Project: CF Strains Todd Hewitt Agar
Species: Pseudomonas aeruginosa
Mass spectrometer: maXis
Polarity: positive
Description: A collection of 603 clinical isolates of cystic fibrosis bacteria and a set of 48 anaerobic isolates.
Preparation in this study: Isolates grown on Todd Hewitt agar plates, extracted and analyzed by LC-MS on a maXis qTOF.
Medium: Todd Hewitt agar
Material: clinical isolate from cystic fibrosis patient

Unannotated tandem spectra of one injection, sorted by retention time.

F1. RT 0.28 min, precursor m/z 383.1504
203.071|1.000; 140.083|0.211; 204.076|0.125; 191.097|0.109; 176.082|0.106; 84.089|0.073; 194.041|0.072; 254.185|0.072; 156.088|0.064; 185.118|0.061

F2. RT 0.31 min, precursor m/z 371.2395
195.113|1.000; 254.161|0.874; 118.085|0.818; 194.128|0.297; 191.077|0.190; 196.117|0.170; 140.068|0.163; 209.056|0.114; 110.073|0.108; 167.117|0.103

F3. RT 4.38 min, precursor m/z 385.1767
385.175|1.000; 255.111|0.241; 205.128|0.195; 367.171|0.194; 281.105|0.162; 229.155|0.146; 301.125|0.124; 155.087|0.109; 120.079|0.100; 184.123|0.095

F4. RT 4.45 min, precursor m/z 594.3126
245.114|1.000; 583.321|0.636; 244.130|0.390; 246.116|0.216; 455.264|0.215; 584.326|0.197; 230.118|0.181; 229.156|0.176; 496.312|0.161; 86.093|0.146

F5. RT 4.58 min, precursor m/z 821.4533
360.191|1.000; 228.137|0.190; 263.136|0.183; 361.194|0.180; 707.394|0.137; 707.891|0.131; 583.339|0.113; 821.458|0.106; 325.182|0.093; 473.292|0.085

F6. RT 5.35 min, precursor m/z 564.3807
564.380|1.000; 301.066|0.444; 264.949|0.431; 120.081|0.425; 249.096|0.413; 169.125|0.406; 81.033|0.388; 249.149|0.375; 394.862|0.362; 361.186|0.356

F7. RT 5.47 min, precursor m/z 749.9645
266.151|1.000; 509.311|0.274; 267.152|0.157; 510.315|0.131; 284.157|0.116; 393.723|0.081; 264.135|0.060; 506.287|0.051; 506.804|0.047; 509.391|0.044

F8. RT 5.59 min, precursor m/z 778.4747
260.163|1.000; 110.078|0.111; 388.249|0.105; 198.949|0.102; 418.450|0.099; 617.739|0.099; 636.918|0.097; 261.180|0.090; 115.036|0.089; 460.948|0.089

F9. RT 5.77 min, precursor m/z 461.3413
233.187|1.000; 229.151|0.220; 133.063|0.219; 282.279|0.185; 234.198|0.175; 243.871|0.134; 169.138|0.130; 459.269|0.126; 241.082|0.124; 348.098|0.120

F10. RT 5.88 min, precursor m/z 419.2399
419.238|1.000; 223.141|0.150; 257.964|0.143; 335.151|0.141; 357.226|0.139; 252.129|0.137; 109.102|0.133; 129.104|0.133; 298.934|0.133; 156.096|0.125

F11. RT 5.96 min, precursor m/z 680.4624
680.463|1.000; 201.126|0.617; 437.203|0.569; 233.029|0.459; 110.103|0.445; 282.032|0.438; 546.002|0.418; 605.850|0.411; 289.181|0.397; 339.961|0.397

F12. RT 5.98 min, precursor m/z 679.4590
679.457|1.000; 118.094|0.195; 331.072|0.124; 604.867|0.122; 460.146|0.119; 289.198|0.110; 361.178|0.110; 541.880|0.105; 89.062|0.102; 567.323|0.102

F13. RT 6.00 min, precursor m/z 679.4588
679.456|1.000; 286.180|0.241; 215.075|0.151; 479.989|0.149; 474.933|0.147; 516.958|0.147; 331.105|0.145; 370.980|0.142; 413.314|0.138; 436.185|0.138

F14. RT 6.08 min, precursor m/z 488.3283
488.326|1.000; 445.282|0.699; 288.969|0.436; 349.019|0.393; 193.088|0.374; 97.063|0.368; 206.995|0.368; 260.997|0.368; 285.206|0.362; 154.943|0.350

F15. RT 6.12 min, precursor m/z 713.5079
299.304|1.000; 300.308|0.243; 282.279|0.177; 438.188|0.040; 653.277|0.039; 50.029|0.034; 519.162|0.032

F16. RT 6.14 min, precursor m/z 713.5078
299.305|1.000; 282.279|0.198; 300.309|0.158; 438.198|0.048; 437.191|0.042; 577.511|0.030

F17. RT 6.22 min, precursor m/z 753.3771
437.191|1.000; 438.194|0.519; 286.140|0.161; 474.162|0.151; 130.999|0.147; 201.133|0.120; 597.094|0.106; 370.065|0.104; 389.366|0.101; 374.230|0.095

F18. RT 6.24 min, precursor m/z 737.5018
737.499|1.000; 437.186|0.644; 86.095|0.270; 438.198|0.203; 323.305|0.201; 117.096|0.143; 468.814|0.130; 231.076|0.128; 325.320|0.118; 520.739|0.118

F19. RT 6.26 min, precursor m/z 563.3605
294.182|1.000; 292.165|0.285; 295.188|0.219; 273.201|0.127; 312.192|0.112; 293.170|0.085; 288.201|0.070; 289.196|0.067; 272.200|0.060; 310.178|0.051

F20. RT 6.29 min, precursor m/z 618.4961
347.303|1.000; 294.183|0.340; 348.305|0.309; 295.182|0.126; 325.324|0.081; 355.942|0.074; 329.162|0.070; 349.310|0.070; 372.954|0.070; 448.023|0.069

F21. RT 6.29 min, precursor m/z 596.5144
272.200|1.000; 325.320|0.448; 270.186|0.292; 308.294|0.191; 326.324|0.172; 273.202|0.104; 274.211|0.092; 310.185|0.082; 271.187|0.063; 309.294|0.063

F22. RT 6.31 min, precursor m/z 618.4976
347.303|1.000; 294.184|0.414; 172.986|0.127; 288.198|0.126; 540.013|0.126; 348.306|0.114; 219.792|0.109; 290.911|0.109; 295.191|0.109; 320.181|0.109

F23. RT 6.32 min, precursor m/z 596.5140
272.201|1.000; 325.315|0.417; 270.186|0.357; 308.291|0.242; 273.206|0.182; 326.328|0.158; 310.174|0.141; 228.088|0.088; 271.211|0.083; 404.131|0.083

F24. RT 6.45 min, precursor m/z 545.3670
545.366|1.000; 103.107|0.203; 265.092|0.179; 339.408|0.175; 119.081|0.156; 371.237|0.151; 285.109|0.144; 362.067|0.139; 116.068|0.130; 352.217|0.130

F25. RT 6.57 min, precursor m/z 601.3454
323.159|1.000; 324.161|0.216; 320.198|0.123

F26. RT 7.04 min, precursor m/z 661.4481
661.448|1.000; 505.935|0.141; 167.082|0.127; 137.063|0.123; 531.165|0.121; 186.909|0.117; 485.277|0.117; 605.184|0.117; 301.224|0.115; 240.961|0.111

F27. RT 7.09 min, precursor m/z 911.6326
911.623|1.000; 470.239|0.156; 550.209|0.156; 231.158|0.153; 298.212|0.142; 309.239|0.133; 652.931|0.133; 480.869|0.129; 117.089|0.126; 382.913|0.126

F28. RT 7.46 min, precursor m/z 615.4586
319.224|1.000; 320.227|0.292; 321.205|0.147; 301.141|0.045; 95.088|0.043; 149.008|0.039; 320.262|0.038; 337.100|0.037; 528.334|0.037; 151.112|0.037

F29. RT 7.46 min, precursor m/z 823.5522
527.319|1.000; 528.321|0.433; 357.173|0.198; 381.259|0.157; 469.313|0.144; 532.239|0.142; 821.517|0.140; 416.031|0.134; 381.697|0.132; 527.941|0.124

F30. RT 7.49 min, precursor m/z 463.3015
463.302|1.000; 111.041|0.144; 135.150|0.120; 122.098|0.113; 317.800|0.094; 156.071|0.092; 248.167|0.088; 296.885|0.083; 100.041|0.080; 163.145|0.077

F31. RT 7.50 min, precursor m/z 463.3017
463.302|1.000; 337.157|0.168; 182.068|0.124; 125.062|0.121; 158.017|0.116; 189.090|0.114; 156.074|0.109; 194.969|0.109; 314.936|0.105; 158.109|0.104

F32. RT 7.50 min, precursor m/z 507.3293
507.330|1.000; 153.127|0.396; 125.059|0.207; 135.117|0.189; 505.395|0.137; 337.207|0.132; 192.131|0.131; 111.044|0.128; 171.146|0.111; 111.119|0.107

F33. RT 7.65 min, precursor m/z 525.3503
525.350|1.000; 157.105|0.275; 390.260|0.175; 431.214|0.161; 449.217|0.153; 445.276|0.143; 184.077|0.141; 133.086|0.139; 465.343|0.135; 131.072|0.126

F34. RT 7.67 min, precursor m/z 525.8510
525.852|1.000; 175.135|0.377; 117.093|0.356; 447.291|0.243; 311.299|0.229; 229.204|0.225; 215.148|0.220; 165.096|0.217; 360.114|0.217; 243.291|0.214

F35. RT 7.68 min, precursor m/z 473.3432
473.344|1.000; 251.120|0.097; 205.192|0.062; 179.071|0.056; 191.149|0.056; 362.256|0.056; 369.160|0.054; 126.091|0.053; 291.882|0.053; 449.213|0.050

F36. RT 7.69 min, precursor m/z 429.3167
429.317|1.000; 252.151|0.076; 158.973|0.074; 193.204|0.071; 324.328|0.070; 162.129|0.067; 150.019|0.066; 377.737|0.066; 317.194|0.064; 369.679|0.064

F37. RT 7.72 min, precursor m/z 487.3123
487.313|1.000; 273.121|0.587; 267.151|0.560; 291.133|0.560; 177.088|0.532; 274.106|0.484; 184.137|0.451; 309.199|0.451; 210.116|0.413; 196.105|0.408

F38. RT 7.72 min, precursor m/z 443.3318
165.089|1.000; 443.334|0.779; 181.120|0.603; 297.201|0.278; 166.095|0.240; 283.262|0.231; 340.325|0.206; 167.102|0.185; 285.042|0.157; 140.959|0.155

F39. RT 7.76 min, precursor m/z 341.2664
341.265|1.000; 159.067|0.518; 172.077|0.283; 185.093|0.122; 86.095|0.110; 160.073|0.110; 242.866|0.109; 186.087|0.107; 310.230|0.105; 174.084|0.102

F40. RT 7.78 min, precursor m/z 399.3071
399.308|1.000; 283.269|0.207; 217.115|0.188; 119.090|0.185; 154.938|0.185; 246.951|0.185; 157.101|0.173; 341.330|0.173; 311.313|0.170; 121.101|0.168

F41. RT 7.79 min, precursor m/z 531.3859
531.386|1.000; 511.328|0.396; 474.273|0.238; 413.230|0.198; 529.366|0.181; 379.204|0.164; 327.322|0.158; 512.339|0.143; 255.185|0.138; 513.363|0.128

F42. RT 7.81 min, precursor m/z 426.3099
129.107|1.000; 285.247|0.728; 324.324|0.560; 272.162|0.552; 107.965|0.528; 393.086|0.496; 84.086|0.488; 109.031|0.488; 266.077|0.472; 312.194|0.472

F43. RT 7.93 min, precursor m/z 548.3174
548.317|1.000; 488.297|0.388; 188.144|0.302; 447.297|0.296; 389.249|0.251; 234.147|0.229; 252.155|0.180; 273.146|0.146; 259.172|0.141; 189.120|0.137

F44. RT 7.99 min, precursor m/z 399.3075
399.306|1.000; 144.118|0.123; 190.981|0.123; 171.042|0.116; 179.103|0.110; 217.077|0.109; 181.902|0.101; 185.096|0.093; 366.408|0.091; 252.271|0.085

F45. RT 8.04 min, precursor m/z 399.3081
399.305|1.000; 397.235|0.361; 285.114|0.151; 130.068|0.114; 157.009|0.100; 137.003|0.097; 127.111|0.091; 366.400|0.091; 353.038|0.079; 93.075|0.075

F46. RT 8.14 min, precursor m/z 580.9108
447.310|1.000; 578.344|0.920; 175.135|0.784; 108.093|0.648; 150.019|0.608; 579.335|0.600; 138.106|0.560; 379.205|0.544; 380.189|0.536; 334.156|0.528

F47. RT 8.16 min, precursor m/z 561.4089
108.088|1.000; 501.326|0.711; 175.131|0.498; 479.354|0.446; 502.337|0.438; 480.344|0.430; 117.090|0.374; 118.092|0.357; 233.167|0.346; 157.122|0.337

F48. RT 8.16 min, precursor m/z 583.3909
583.389|1.000; 177.113|0.304; 117.094|0.242; 447.299|0.239; 389.246|0.217; 545.369|0.191; 234.815|0.159; 235.159|0.159; 243.986|0.159; 302.214|0.157

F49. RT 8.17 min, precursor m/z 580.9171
578.335|1.000; 380.179|0.770; 215.145|0.717; 186.122|0.654; 447.296|0.565; 379.157|0.544; 175.133|0.534; 233.175|0.529; 117.090|0.497; 505.323|0.487

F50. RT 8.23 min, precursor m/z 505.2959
419.196|1.000; 303.819|0.658; 248.168|0.648; 203.082|0.613; 193.084|0.595; 107.058|0.576; 106.067|0.568; 131.086|0.568; 277.246|0.568; 151.075|0.541

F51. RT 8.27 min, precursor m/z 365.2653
256.298|1.000; 156.172|0.625; 254.288|0.375; 66.033|0.150; 300.214|0.145; 160.042|0.141; 144.176|0.138; 97.065|0.136; 136.115|0.136; 200.039|0.132

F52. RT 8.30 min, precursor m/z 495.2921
495.289|1.000; 233.191|0.446; 186.085|0.439; 185.080|0.236; 167.069|0.231; 493.228|0.208; 191.899|0.169; 395.051|0.167; 155.017|0.162; 160.035|0.160

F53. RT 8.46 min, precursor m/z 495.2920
495.293|1.000; 167.072|0.606; 185.080|0.502; 251.048|0.238; 363.173|0.210; 435.272|0.209; 307.107|0.208; 183.066|0.199; 381.162|0.177; 186.086|0.176

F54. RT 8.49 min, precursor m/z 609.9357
175.133|1.000; 108.087|0.839; 233.174|0.835; 186.124|0.565; 235.168|0.449; 244.167|0.442; 447.290|0.438; 371.235|0.378; 389.256|0.348; 429.277|0.348

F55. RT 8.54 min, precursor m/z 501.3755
501.375|1.000; 195.073|0.079; 103.054|0.063; 197.077|0.061; 184.104|0.057; 251.120|0.055; 284.189|0.052; 241.072|0.052; 283.263|0.052; 179.067|0.051

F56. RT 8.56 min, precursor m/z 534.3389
534.339|1.000; 422.215|0.261; 423.221|0.088; 222.111|0.054; 478.277|0.045; 366.151|0.043; 474.313|0.038; 363.174|0.032; 424.218|0.032; 250.075|0.031

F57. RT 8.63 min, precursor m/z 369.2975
369.296|1.000; 324.328|0.365; 325.324|0.141; 172.078|0.074; 187.097|0.072; 212.138|0.072; 262.286|0.072; 144.170|0.068; 100.992|0.066; 184.088|0.066

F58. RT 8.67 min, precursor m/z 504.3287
504.329|1.000; 392.204|0.336; 181.124|0.281; 236.125|0.277; 393.206|0.231; 318.131|0.208; 276.121|0.204; 197.082|0.198; 153.091|0.170; 253.145|0.158

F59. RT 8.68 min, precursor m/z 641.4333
641.432|1.000; 186.124|0.251; 233.174|0.123; 175.132|0.118; 242.282|0.115; 302.206|0.111; 389.254|0.099; 157.125|0.096; 117.098|0.089; 292.160|0.087

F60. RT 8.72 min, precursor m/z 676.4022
676.401|1.000; 306.172|0.421; 616.383|0.344; 260.164|0.334; 288.157|0.237; 261.164|0.158; 617.395|0.141; 560.319|0.137; 435.282|0.135; 397.275|0.120

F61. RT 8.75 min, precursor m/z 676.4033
676.403|1.000; 306.168|0.338; 260.163|0.298; 616.383|0.223; 307.177|0.192; 261.167|0.127; 288.155|0.124; 307.216|0.122; 278.157|0.100; 88.114|0.093

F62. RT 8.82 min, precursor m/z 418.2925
418.290|1.000; 306.167|0.295; 183.065|0.128; 171.135|0.122; 416.284|0.108; 362.232|0.097; 80.949|0.072; 370.092|0.072; 223.112|0.071; 304.152|0.071

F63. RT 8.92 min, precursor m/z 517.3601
517.357|1.000; 303.168|0.440; 405.234|0.316; 515.390|0.287; 275.175|0.220; 406.239|0.175; 167.066|0.155; 163.113|0.153; 351.888|0.138; 124.119|0.137

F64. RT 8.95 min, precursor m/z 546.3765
546.375|1.000; 435.251|0.189; 434.252|0.182; 489.320|0.092; 322.124|0.087; 225.073|0.087; 543.389|0.084; 377.194|0.081; 276.160|0.069; 544.385|0.063

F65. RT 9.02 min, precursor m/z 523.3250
523.322|1.000; 521.309|0.193; 264.120|0.156; 140.067|0.144; 412.204|0.127; 190.125|0.120; 465.242|0.115; 467.253|0.108; 520.312|0.104; 220.104|0.079

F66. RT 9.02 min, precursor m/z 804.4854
804.489|1.000; 744.474|0.159; 802.488|0.118; 743.469|0.099; 342.153|0.091; 746.457|0.083; 632.339|0.080; 741.429|0.068; 747.523|0.063; 684.445|0.061

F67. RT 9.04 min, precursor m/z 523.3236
523.325|1.000; 264.119|0.195; 521.308|0.148; 411.194|0.145; 262.105|0.117; 412.208|0.098; 219.107|0.096; 467.255|0.093; 218.115|0.084; 192.065|0.077

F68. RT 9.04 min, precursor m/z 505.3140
505.315|1.000; 237.113|0.610; 502.297|0.249; 206.115|0.199; 209.119|0.199; 180.145|0.191; 185.061|0.145; 260.134|0.145; 113.059|0.136; 288.303|0.134

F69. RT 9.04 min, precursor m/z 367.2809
324.325|1.000; 110.109|0.578; 282.183|0.578; 102.064|0.555; 95.088|0.508; 325.375|0.453; 325.334|0.438; 367.276|0.422; 183.180|0.414; 286.961|0.375

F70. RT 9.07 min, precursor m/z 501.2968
501.295|1.000; 237.111|0.701; 177.090|0.240; 105.070|0.197; 499.324|0.164; 171.021|0.112; 205.086|0.111; 140.068|0.109; 151.146|0.109; 254.153|0.107

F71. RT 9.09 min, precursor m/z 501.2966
501.298|1.000; 237.110|0.192; 240.271|0.156; 123.117|0.154; 223.066|0.154; 236.101|0.151; 210.139|0.145; 213.109|0.141; 125.097|0.134; 304.184|0.132

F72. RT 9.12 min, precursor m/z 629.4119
629.413|1.000; 572.387|0.988; 463.301|0.809; 308.154|0.651; 460.269|0.602; 464.304|0.490; 517.288|0.460; 351.177|0.402; 461.269|0.395; 309.150|0.391

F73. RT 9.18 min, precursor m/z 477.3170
477.318|1.000; 365.194|0.382; 291.079|0.273; 403.206|0.231; 347.136|0.208; 348.142|0.204; 363.179|0.185; 444.135|0.151; 459.262|0.147; 160.087|0.145

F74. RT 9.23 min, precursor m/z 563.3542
563.355|1.000; 560.388|0.303; 561.388|0.270; 561.330|0.245; 451.226|0.195; 452.238|0.173; 448.272|0.150; 503.330|0.136; 241.110|0.127; 449.271|0.117

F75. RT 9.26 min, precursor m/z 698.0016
553.509|1.000; 117.091|0.736; 175.133|0.546; 273.190|0.506; 563.359|0.440; 215.144|0.359; 186.122|0.354; 99.083|0.345; 244.165|0.345; 451.189|0.342

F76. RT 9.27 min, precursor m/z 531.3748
213.077|1.000; 531.376|0.676; 165.052|0.585; 419.252|0.486; 331.235|0.459; 211.057|0.284; 193.049|0.261; 149.058|0.259; 267.119|0.227; 247.105|0.217

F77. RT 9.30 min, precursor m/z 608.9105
607.380|1.000; 87.042|0.403; 381.287|0.396; 203.126|0.237; 606.379|0.237; 477.294|0.224; 605.416|0.214; 308.147|0.209; 392.204|0.197; 118.116|0.184

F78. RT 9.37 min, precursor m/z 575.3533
575.352|1.000; 463.227|0.564; 573.427|0.437; 461.294|0.285; 572.380|0.168; 462.290|0.159; 281.212|0.157; 460.268|0.143; 121.105|0.136; 493.855|0.136

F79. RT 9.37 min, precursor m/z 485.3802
485.381|1.000; 205.155|0.059; 281.205|0.052; 221.129|0.049; 113.059|0.043; 163.115|0.043; 165.099|0.043; 254.163|0.043; 194.084|0.043; 227.093|0.043

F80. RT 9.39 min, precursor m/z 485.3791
485.379|1.000; 460.364|0.114; 234.160|0.083; 228.229|0.072; 207.062|0.067; 123.038|0.066; 202.116|0.061; 307.278|0.060; 341.124|0.059; 176.064|0.058

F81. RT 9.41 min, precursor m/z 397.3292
397.325|1.000; 91.055|0.169; 279.870|0.138; 313.255|0.138; 230.943|0.131; 283.035|0.124; 313.206|0.124; 107.089|0.119; 118.085|0.119; 395.221|0.112

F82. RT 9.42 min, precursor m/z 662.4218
662.420|1.000; 659.457|0.783; 660.448|0.532; 495.273|0.355; 600.451|0.236; 607.385|0.198; 550.304|0.196; 268.092|0.181; 600.414|0.173; 601.441|0.165

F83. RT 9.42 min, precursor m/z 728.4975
728.497|1.000; 186.125|0.512; 685.444|0.439; 233.175|0.343; 117.093|0.327; 184.075|0.296; 235.160|0.283; 383.171|0.239; 589.518|0.239; 273.185|0.231

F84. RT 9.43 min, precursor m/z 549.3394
549.339|1.000; 185.081|0.545; 379.208|0.403; 437.211|0.389; 183.067|0.385; 139.074|0.278; 265.066|0.235; 207.063|0.219; 491.333|0.186; 167.069|0.180

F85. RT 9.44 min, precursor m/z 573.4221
573.417|1.000; 571.375|0.406; 251.098|0.395; 460.263|0.350; 461.299|0.350; 464.247|0.316; 101.062|0.304; 488.299|0.293; 314.199|0.289; 349.179|0.267

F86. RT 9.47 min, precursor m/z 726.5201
724.441|1.000; 723.425|0.771; 186.123|0.733; 117.094|0.630; 685.442|0.469; 551.501|0.408; 233.176|0.383; 589.521|0.376; 722.449|0.344; 215.147|0.338

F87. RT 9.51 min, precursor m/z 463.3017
463.301|1.000; 351.177|0.425; 352.183|0.279; 141.058|0.251; 247.247|0.158; 176.067|0.155; 353.191|0.151; 113.054|0.137; 419.264|0.128; 171.138|0.123

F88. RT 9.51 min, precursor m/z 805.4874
471.235|1.000; 527.301|0.757; 415.173|0.568; 805.487|0.546; 528.302|0.313; 802.479|0.281; 416.183|0.279; 563.238|0.279; 744.470|0.279; 472.234|0.257

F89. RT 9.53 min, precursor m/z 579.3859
579.384|1.000; 577.369|0.599; 465.244|0.267; 353.117|0.119; 539.334|0.117; 518.374|0.107; 215.139|0.099; 467.264|0.094; 468.267|0.093; 409.174|0.089

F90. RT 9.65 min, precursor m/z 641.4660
280.153|1.000; 477.318|0.819; 234.150|0.609; 262.145|0.387; 478.324|0.369; 281.156|0.360; 278.138|0.240; 639.427|0.210; 207.137|0.186; 584.387|0.183

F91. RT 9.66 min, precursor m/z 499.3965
499.398|1.000; 455.353|0.120; 266.170|0.106; 464.425|0.104; 275.114|0.103; 130.166|0.094; 165.088|0.092; 408.414|0.090; 167.074|0.087; 191.071|0.086

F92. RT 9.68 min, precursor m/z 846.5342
846.533|1.000; 843.533|0.202; 844.537|0.199; 786.514|0.124; 674.390|0.058; 787.528|0.054; 784.495|0.051; 314.213|0.049; 844.064|0.047; 538.384|0.046

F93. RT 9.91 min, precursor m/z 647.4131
647.415|1.000; 235.133|0.380; 645.441|0.334; 263.128|0.325; 260.161|0.316; 281.139|0.271; 644.410|0.271; 538.334|0.220; 413.270|0.203; 587.396|0.196

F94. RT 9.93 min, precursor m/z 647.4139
647.416|1.000; 235.134|0.224; 475.267|0.201; 281.138|0.186; 263.128|0.182; 538.344|0.169; 587.391|0.162; 644.419|0.151; 645.441|0.140; 586.406|0.098

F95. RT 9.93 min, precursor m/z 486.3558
486.355|1.000; 374.231|0.469; 375.232|0.187; 262.107|0.094; 121.068|0.083; 443.273|0.076; 159.116|0.072; 453.371|0.072; 186.901|0.069; 316.685|0.068

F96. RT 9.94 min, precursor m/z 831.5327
831.525|1.000; 772.531|0.182; 465.260|0.166; 762.495|0.145; 448.236|0.143; 771.517|0.140; 577.398|0.137; 828.589|0.131; 749.530|0.126; 711.485|0.122

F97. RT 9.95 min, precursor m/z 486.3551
486.354|1.000; 374.230|0.646; 375.233|0.220; 377.187|0.144; 376.248|0.135; 484.366|0.085; 176.022|0.084; 262.103|0.084; 66.031|0.075; 396.408|0.074

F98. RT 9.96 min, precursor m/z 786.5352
786.528|1.000; 215.145|0.414; 302.203|0.365; 186.125|0.250; 233.177|0.241; 273.190|0.240; 175.132|0.197; 244.167|0.182; 291.212|0.178; 784.487|0.164

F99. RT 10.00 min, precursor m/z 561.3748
561.378|1.000; 237.112|0.335; 559.379|0.173; 281.144|0.106; 450.269|0.088; 449.249|0.085; 559.465|0.082; 559.518|0.076; 344.229|0.075; 391.204|0.075

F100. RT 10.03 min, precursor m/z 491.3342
491.335|1.000; 379.210|0.303; 489.304|0.261; 489.433|0.171; 473.223|0.155; 170.966|0.146; 184.885|0.144; 346.284|0.137; 127.115|0.135; 310.142|0.133
